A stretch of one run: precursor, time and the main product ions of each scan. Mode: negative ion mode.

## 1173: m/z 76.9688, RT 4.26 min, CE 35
 Product m/z    intensity
=========================
     59.9661           31
     59.9841           39
     76.9688         1000

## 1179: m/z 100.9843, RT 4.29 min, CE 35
 Product m/z    intensity
=========================
     56.9946         1000
     58.0287          684
     60.9919          712
     61.9873          447
     71.9670          377
     74.9927          829

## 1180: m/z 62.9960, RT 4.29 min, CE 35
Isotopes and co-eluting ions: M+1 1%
 Product m/z    intensity
=========================
     60.9919            7
     62.9962         1000

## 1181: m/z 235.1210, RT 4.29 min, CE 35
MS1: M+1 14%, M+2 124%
 Product m/z    intensity
=========================
    149.0963           11
    153.9681            5
    154.9675            5
    177.0914          308
    190.0993           29
    201.0923            8
    202.0879            6
    203.0710           10
    207.1386           36
    216.1026           10
    216.9211            6
    217.0866           40
    217.1104           48
    218.0944          128
    220.0977           61
    220.1319           16
    220.1467           27
    235.1212         1000

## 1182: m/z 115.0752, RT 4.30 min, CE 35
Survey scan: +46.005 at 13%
 Product m/z    intensity
=========================
     69.0959           55
     71.0126           85
     71.0490          101
     73.0395          165
     97.9302          162
    115.0753         1000

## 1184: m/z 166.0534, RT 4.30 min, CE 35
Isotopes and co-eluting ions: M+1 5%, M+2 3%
 Product m/z    intensity
=========================
     79.9562          463
     80.9640           35
    166.0536         1000

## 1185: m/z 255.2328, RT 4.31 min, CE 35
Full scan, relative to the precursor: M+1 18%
 Product m/z    intensity
=========================
    255.2330         1000

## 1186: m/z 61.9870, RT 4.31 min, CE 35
 Product m/z    intensity
=========================
     61.9872         1000
     61.9952          229

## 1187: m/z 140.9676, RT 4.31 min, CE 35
 Product m/z    intensity
=========================
     63.9613          125
     74.9926          244
     80.9640         1000
     93.0332           22
     99.0552           17
    105.1349           19
    111.9731           18
    140.9677          250

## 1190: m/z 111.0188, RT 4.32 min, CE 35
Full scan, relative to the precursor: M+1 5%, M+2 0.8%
 Product m/z    intensity
=========================
     61.8881            7
     67.0184            8
     68.0130           16
     69.8801            7
    100.1122            7
    111.0189         1000

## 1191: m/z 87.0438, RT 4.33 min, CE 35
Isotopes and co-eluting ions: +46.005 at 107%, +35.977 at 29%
 Product m/z    intensity
=========================
     55.1060           31
     55.7433           30
     66.4904           29
     66.6491           28
     67.0116           29
     72.2204           32
     72.2580           36
     77.9024           33
     78.6911           29
     78.8401           28
     87.0440         1000

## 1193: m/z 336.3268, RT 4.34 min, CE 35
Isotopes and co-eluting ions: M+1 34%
 Product m/z    intensity
=========================
     58.0286           46
     61.9872           19
     61.9941           15
    127.1209           17
    254.9062           51
    260.7134           18
    274.1378           18
    274.8811           55
    292.8987           18
    317.8913           32
    318.8883           52
    336.3274         1000

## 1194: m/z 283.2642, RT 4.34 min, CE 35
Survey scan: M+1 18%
 Product m/z    intensity
=========================
    283.2642         1000

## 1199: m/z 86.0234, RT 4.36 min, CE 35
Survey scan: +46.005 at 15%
 Product m/z    intensity
=========================
     50.9041           88
     67.0384           78
     86.0235         1000

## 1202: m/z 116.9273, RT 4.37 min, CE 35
 Product m/z    intensity
=========================
     57.0334            8
     73.0283           29
     90.0086           28
     99.9246          188
    116.9274         1000

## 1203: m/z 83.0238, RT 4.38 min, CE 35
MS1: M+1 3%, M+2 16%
 Product m/z    intensity
=========================
     82.9529           99
     82.9598           14
     83.0238         1000

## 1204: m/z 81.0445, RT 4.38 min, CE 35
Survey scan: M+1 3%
 Product m/z    intensity
=========================
     64.0181           43
     65.0133          203
     72.1012            6
     79.0996            5
     81.0446         1000

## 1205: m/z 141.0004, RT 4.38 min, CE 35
 Product m/z    intensity
=========================
     63.9613          136
     74.9926          436
     77.0671           24
     80.9640         1000
     91.0427           23
    105.9841           23
    114.0088           36
    120.0713           27
    141.0007          153

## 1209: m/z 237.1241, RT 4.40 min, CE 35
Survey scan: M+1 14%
 Product m/z    intensity
=========================
     64.0560            7
    136.0453            7
    150.1281           11
    193.1339           69
    194.1110            6
    210.0780           11
    221.1052           21
    237.1244         1000

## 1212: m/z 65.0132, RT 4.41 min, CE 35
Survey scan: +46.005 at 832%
 Product m/z    intensity
=========================
     64.0054           22
     64.9691           12
     65.0133         1000

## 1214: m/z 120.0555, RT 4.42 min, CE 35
 Product m/z    intensity
=========================
     61.9871           36
     65.0133           35
     75.9765           13
     76.0562           12
     79.0289           44
     82.9911           13
     93.0080           13
     93.0447           23
    103.9190           20
    105.0322           25
    114.0574           14
    117.0196           12
    120.0556         1000

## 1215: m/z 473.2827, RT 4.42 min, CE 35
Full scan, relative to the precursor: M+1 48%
 Product m/z    intensity
=========================
     61.9871            7
     72.0822            6
     78.9111            7
     84.0222            6
     92.0117            6
    115.0873            8
    165.2132            6
    205.1596           64
    205.9877            7
    280.7222            6
    294.2657            6
    299.2347            6
    457.2506           36
    473.2829         1000

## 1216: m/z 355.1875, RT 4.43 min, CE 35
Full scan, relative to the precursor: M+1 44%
 Product m/z    intensity
=========================
     61.9872          971
     64.9664          129
     71.8901          150
     71.9265          175
     74.8774          143
    112.1110          152
    162.9401          166
    166.0534         1000
    227.0482          286
    268.9075          146
    270.8905          170
    282.7147          149
    314.0781          187

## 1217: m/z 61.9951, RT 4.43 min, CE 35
 Product m/z    intensity
=========================
     61.9872         1000
     61.9952          235

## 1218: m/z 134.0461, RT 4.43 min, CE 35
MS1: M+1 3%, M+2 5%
 Product m/z    intensity
=========================
     65.0133           11
     92.0242           48
    107.0352          203
    134.0462         1000

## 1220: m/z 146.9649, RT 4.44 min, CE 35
 Product m/z    intensity
=========================
     61.9872         1000
    105.0445           20
    106.0397           13
    119.0240           27
    133.0385           12

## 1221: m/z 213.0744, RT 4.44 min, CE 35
 Product m/z    intensity
=========================
     63.9612           98
     64.9691          203
     65.9685           10
     66.9649           12
     92.0493           28
     93.0527           33
    136.0428           25
    137.0463           16
    141.0006           35
    142.0042           45
    146.0965            8
    147.0999           72
    148.1123           15
    149.1156          117
    156.0117           17
    157.0154           20
    213.0781         1000

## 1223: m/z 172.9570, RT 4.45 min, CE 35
 Product m/z    intensity
=========================
     65.0133           27
     67.0290           26
     76.9689           16
     81.0446           20
     90.9701           32
     91.0290           49
     94.9793           18
    105.0446           20
    106.0399           23
    119.0241           25
    131.0354           24
    132.0557          106
    146.0351           37
    146.0714           21
    151.0117           47
    154.9465         1000
    155.9460           16
    172.9573          367

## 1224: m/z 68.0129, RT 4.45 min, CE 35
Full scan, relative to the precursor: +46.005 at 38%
 Product m/z    intensity
=========================
     50.0024          352
     53.0375           10
     62.1018           10
     65.9974           38
     66.3057           13
     68.0130         1000

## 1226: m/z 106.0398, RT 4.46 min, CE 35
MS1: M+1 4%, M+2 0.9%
 Product m/z    intensity
=========================
     59.9953           23
     64.0181          105
     65.0133          135
     79.0290           10
    106.0399         1000

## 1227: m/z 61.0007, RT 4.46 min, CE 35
 Product m/z    intensity
=========================
     60.9919         1000

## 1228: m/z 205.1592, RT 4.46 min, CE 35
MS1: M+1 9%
 Product m/z    intensity
=========================
     56.9946           52
     59.9841           16
     61.9871            7
    166.0535           36
    189.1280            7
    205.1593         1000

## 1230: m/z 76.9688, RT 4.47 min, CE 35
 Product m/z    intensity
=========================
     59.9661           35
     59.9841           40
     76.9689         1000

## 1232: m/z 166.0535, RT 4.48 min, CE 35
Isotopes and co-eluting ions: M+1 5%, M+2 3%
 Product m/z    intensity
=========================
     79.9561          480
     80.9640           37
    166.0535         1000

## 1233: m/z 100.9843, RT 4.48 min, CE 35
 Product m/z    intensity
=========================
     56.9946          964
     58.0287          453
     60.9919          432
     61.9872          545
     68.9744          479
     68.9765          356
     71.9559          307
     74.9925         1000
     80.0452          329
     84.9500          710

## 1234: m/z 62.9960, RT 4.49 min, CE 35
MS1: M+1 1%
 Product m/z    intensity
=========================
     62.9962         1000

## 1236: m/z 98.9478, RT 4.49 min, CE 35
 Product m/z    intensity
=========================
     63.0083            6
     82.9529           27
     98.9479         1000

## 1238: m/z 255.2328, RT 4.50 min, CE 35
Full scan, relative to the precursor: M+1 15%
 Product m/z    intensity
=========================
    255.0882            7
    255.2329         1000

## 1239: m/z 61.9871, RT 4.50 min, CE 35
 Product m/z    intensity
=========================
     61.9872         1000
     61.9952          236

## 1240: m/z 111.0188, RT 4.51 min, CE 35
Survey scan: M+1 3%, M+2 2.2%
 Product m/z    intensity
=========================
     55.0102           11
     58.0287           30
     68.0131           23
     78.0572           12
    104.8616           13
    111.0189         1000

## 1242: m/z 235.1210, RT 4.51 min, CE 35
 Product m/z    intensity
=========================
    149.0965            8
    177.0914          348
    190.0996           20
    203.0709           21
    207.1386           37
    216.1025           13
    217.0868           47
    217.1106           46
    218.0946          138
    220.0975           47
    220.1469           26
    235.1213         1000

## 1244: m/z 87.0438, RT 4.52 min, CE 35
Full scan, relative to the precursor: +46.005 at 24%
 Product m/z    intensity
=========================
     51.3563           32
     72.2378           39
     75.4544           33
     80.9775           36
     87.0440         1000

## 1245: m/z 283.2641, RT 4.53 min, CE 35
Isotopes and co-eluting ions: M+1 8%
 Product m/z    intensity
=========================
    265.0733            5
    283.2643         1000

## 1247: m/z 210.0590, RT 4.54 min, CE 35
 Product m/z    intensity
=========================
     50.9718           13
     58.9779           12
     61.9872           41
     63.9612          132
     64.9691          146
     67.0397           13
     87.9784           13
     92.0494           72
    128.0461           13
    141.0006          626
    146.0966           25
    156.0116          559
    156.0560           23
    159.9533           13
    183.0211           13
    183.0669           46
    210.0590         1000

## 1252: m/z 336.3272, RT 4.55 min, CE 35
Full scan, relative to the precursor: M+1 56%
 Product m/z    intensity
=========================
     58.0286           63
     61.9870           19
     67.1007           22
     69.0370           19
     72.9820           20
    106.8457           18
    126.8397           19
    184.0948           19
    191.8970           23
    221.9684           53
    254.9061           32
    274.8805           71
    276.3350           20
    318.8878           68
    336.3274         1000

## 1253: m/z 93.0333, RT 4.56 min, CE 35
 Product m/z    intensity
=========================
     65.0134           21
     65.0385           20
     65.9973           14
     73.0103           34
     93.0334         1000

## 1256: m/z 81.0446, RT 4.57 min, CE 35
 Product m/z    intensity
=========================
     64.0181           57
     65.0133          190
     75.9716            6
     81.0446         1000

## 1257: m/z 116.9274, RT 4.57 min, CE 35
 Product m/z    intensity
=========================
     61.9246            5
     73.0283           36
     90.0085           23
     99.9247          200
    100.9248            6
    116.9275         1000

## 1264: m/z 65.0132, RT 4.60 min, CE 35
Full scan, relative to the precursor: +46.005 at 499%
 Product m/z    intensity
=========================
     64.0055           22
     64.9691           19
     65.0133         1000

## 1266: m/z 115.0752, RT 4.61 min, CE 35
 Product m/z    intensity
=========================
     71.0126          120
     71.0491          164
     73.0396          149
     97.9301           70
    115.0753         1000

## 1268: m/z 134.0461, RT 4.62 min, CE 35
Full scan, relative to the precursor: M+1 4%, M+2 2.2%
 Product m/z    intensity
=========================
     65.0134            6
     92.0242           47
    107.0352          211
    134.0462         1000

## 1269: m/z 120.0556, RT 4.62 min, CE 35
 Product m/z    intensity
=========================
     61.9871           27
     65.0133           24
     79.0289           54
     93.0084           19
     93.0336           15
    103.9189           23
    105.0321           17
    120.0556         1000

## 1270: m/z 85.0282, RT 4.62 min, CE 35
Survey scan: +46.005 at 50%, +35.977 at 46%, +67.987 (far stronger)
 Product m/z    intensity
=========================
     68.9552          140
     85.0282         1000

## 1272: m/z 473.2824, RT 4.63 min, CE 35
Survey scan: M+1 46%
 Product m/z    intensity
=========================
     60.0091            7
     62.9025            6
    125.0672            7
    205.1594           68
    238.1626            9
    454.9884            7
    457.2537           40
    458.2617            9
    473.2831         1000

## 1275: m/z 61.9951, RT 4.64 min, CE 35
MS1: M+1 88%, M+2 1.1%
 Product m/z    intensity
=========================
     61.9872         1000
     61.9952          233

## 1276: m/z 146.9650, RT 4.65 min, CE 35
 Product m/z    intensity
=========================
     61.9871         1000
     64.0226           11
     65.0133           14
    105.0446           30
    106.0399           17
    119.0241           25
    120.0556           15

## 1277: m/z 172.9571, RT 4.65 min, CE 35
 Product m/z    intensity
=========================
     65.0132           26
     67.0289           28
     69.0389           11
     76.9689           13
     81.0446           15
     90.9702           49
     91.0291           48
     94.9793           27
    105.0448           16
    106.0398           13
    119.0239           33
    131.0351           26
    132.0557          109
    146.0349           42
    146.0715           22
    154.9465         1000
    155.9460           15
    172.9572          344

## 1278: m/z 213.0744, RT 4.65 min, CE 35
 Product m/z    intensity
=========================
     63.9612           92
     64.9691          202
     65.9685           15
     66.9649            8
     91.9800            6
     92.0494           27
     93.0527           32
    136.0428           26
    137.0464           19
    141.0006           34
    142.0042           46
    146.0966            8
    147.0999           74
    148.1123           15
    149.1156          115
    156.0117           16
    157.0153           19
    213.0781         1000

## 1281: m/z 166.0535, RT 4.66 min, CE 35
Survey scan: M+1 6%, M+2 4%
 Product m/z    intensity
=========================
     79.9562          458
     80.9640           33
     90.0085            6
    166.0536         1000

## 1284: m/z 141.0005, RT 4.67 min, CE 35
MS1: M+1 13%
 Product m/z    intensity
=========================
     62.0860           71
     63.9613          476
     64.0025           72
     65.0086           65
     74.9927         1000
     80.9640          735
     99.0554           76
    141.0006          446

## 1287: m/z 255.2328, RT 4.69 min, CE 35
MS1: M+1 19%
 Product m/z    intensity
=========================
    255.0891            7
    255.2331         1000

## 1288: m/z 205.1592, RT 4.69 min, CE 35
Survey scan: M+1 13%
 Product m/z    intensity
=========================
     56.9946           46
     59.9841            8
     61.9871            7
    166.0536           28
    189.1280            7
    205.1593         1000

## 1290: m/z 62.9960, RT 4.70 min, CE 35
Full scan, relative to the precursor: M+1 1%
 Product m/z    intensity
=========================
     62.9961         1000

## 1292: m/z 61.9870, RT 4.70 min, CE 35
 Product m/z    intensity
=========================
     61.9872         1000
     61.9952          232

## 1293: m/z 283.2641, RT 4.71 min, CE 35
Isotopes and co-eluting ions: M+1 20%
 Product m/z    intensity
=========================
    283.2643         1000

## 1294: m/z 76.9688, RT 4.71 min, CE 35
 Product m/z    intensity
=========================
     59.9661           36
     59.9841           45
     76.9688         1000

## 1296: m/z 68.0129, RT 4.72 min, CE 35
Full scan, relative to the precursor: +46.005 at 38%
 Product m/z    intensity
=========================
     50.0024          427
     61.7001           10
     65.9973           26
     68.0130         1000

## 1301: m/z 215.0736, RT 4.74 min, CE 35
 Product m/z    intensity
=========================
     65.9570          118
     66.9649          207
     92.0494           31
     93.0528           37
    108.9954           14
    138.0387           28
    139.0422           21
    142.9963           37
    144.0000           48
    144.0082           47
    147.1000           77
    149.1156          135
    158.0075           17
    159.0111           26
    171.0192           12
    173.9928           47
    205.9830           14
    215.0738         1000

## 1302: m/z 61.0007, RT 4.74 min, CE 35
 Product m/z    intensity
=========================
     60.9919         1000

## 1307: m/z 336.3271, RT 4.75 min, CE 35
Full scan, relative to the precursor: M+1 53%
 Product m/z    intensity
=========================
     58.0287           31
     68.9582           15
     72.0687           20
    104.9250           16
    108.9953           26
    110.9270           17
    199.9562           16
    204.9774           19
    227.0334           23
    233.2235           16
    238.8451           16
    268.8617           17
    274.8810           47
    318.8883           25
    336.3274         1000

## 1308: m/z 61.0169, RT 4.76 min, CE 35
 Product m/z    intensity
=========================
     60.9919         1000

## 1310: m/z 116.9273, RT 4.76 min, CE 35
 Product m/z    intensity
=========================
     73.0283           29
     84.0344            5
     90.0085           17
     99.9247          197
    116.9275         1000

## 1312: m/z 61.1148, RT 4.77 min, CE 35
 Product m/z    intensity
=========================
     60.9919         1000

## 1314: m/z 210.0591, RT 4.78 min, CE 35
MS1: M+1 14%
 Product m/z    intensity
=========================
     60.0425           12
     61.9872           70
     63.9612          148
     64.9690          134
     69.0945           14
     92.0495           71
     93.0332           19
    103.9190           19
    139.1029           15
    141.0006          770
    146.0969           21
    156.0117          537
    156.0561           22
    170.0732           13
    183.0672           56
    192.9023           17
    210.0590         1000

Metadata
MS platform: Q Exactive
Sample: run type: standard; method: HILIC negative mode DDA; material: standard mix of compounds in water; sample source: Standards; chromatography: HILIC; SeQuant ZIC- pHILIC (150 x 2.1mm,5um)
Study: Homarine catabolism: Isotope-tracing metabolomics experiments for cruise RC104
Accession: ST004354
